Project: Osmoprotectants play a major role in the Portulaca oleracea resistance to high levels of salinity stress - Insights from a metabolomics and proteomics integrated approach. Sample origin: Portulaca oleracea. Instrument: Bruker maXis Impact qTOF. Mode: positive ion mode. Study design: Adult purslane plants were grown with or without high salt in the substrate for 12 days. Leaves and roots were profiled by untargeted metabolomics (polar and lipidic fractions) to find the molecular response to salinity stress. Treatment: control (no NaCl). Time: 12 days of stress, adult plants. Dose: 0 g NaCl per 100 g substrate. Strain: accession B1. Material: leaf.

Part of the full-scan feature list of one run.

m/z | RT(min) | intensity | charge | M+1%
190.9 | 17.12 | 6.1e3 | - | -
410.8 | 17.12 | 4.7e3 | - | -
342.9 | 17.12 | 3.6e3 | - | -
248.9 | 17.12 | 3.2e3 | - | -
368.4 | 17.13 | 3.7e3 | - | -
274.9 | 17.13 | 1.6e4 | - | -
422.3 | 17.13 | 7.3e3 | 1 | 28
260.9 | 17.13 | 3.4e3 | - | -
289.0 | 17.13 | 3.2e3 | - | -
276.9 | 17.13 | 3.1e3 | - | -
122.9 | 17.14 | 1.7e4 | - | -
194.1 | 17.14 | 7.2e3 | - | -
338.3 | 17.14 | 4.1e3 | - | -
478.8 | 17.14 | 4.0e3 | - | -
326.9 | 17.14 | 3.5e3 | - | -
206.9 | 17.14 | 3.2e3 | - | -
494.8 | 17.15 | 3.3e3 | - | -
264.8 | 17.15 | 4.0e3 | - | -
290.8 | 17.15 | 4.0e3 | - | -
585.4 | 17.15 | 3.5e3 | - | -
403.1 | 17.17 | 3.9e3 | - | -
112.9 | 17.17 | 3.6e3 | - | -
139.9 | 17.17 | 3.6e3 | - | -
224.1 | 17.18 | 7.6e3 | - | -
387.1 | 17.18 | 6.0e3 | - | -
262.0 | 17.18 | 4.2e3 | - | -
284.3 | 17.18 | 9.2e3 | 1 | 23
145.0 | 17.18 | 6.5e3 | - | -
156.0 | 17.19 | 2.1e4 | - | -
124.0 | 17.19 | 1.2e4 | - | -
485.8 | 17.19 | 3.7e3 | - | -
118.1 | 17.20 | 6.3e4 | 1 | 14
247.2 | 17.20 | 2.4e4 | 1 | 15
180.0 | 17.20 | 1.1e4 | - | -
471.8 | 17.20 | 1.1e4 | - | -
453.8 | 17.20 | 5.3e3 | - | -
467.8 | 17.20 | 5.2e3 | - | -
465.2 | 17.20 | 3.9e3 | - | -
97.0 | 17.20 | 2.4e5 | - | -
144.0 | 17.20 | 9.0e4 | - | -
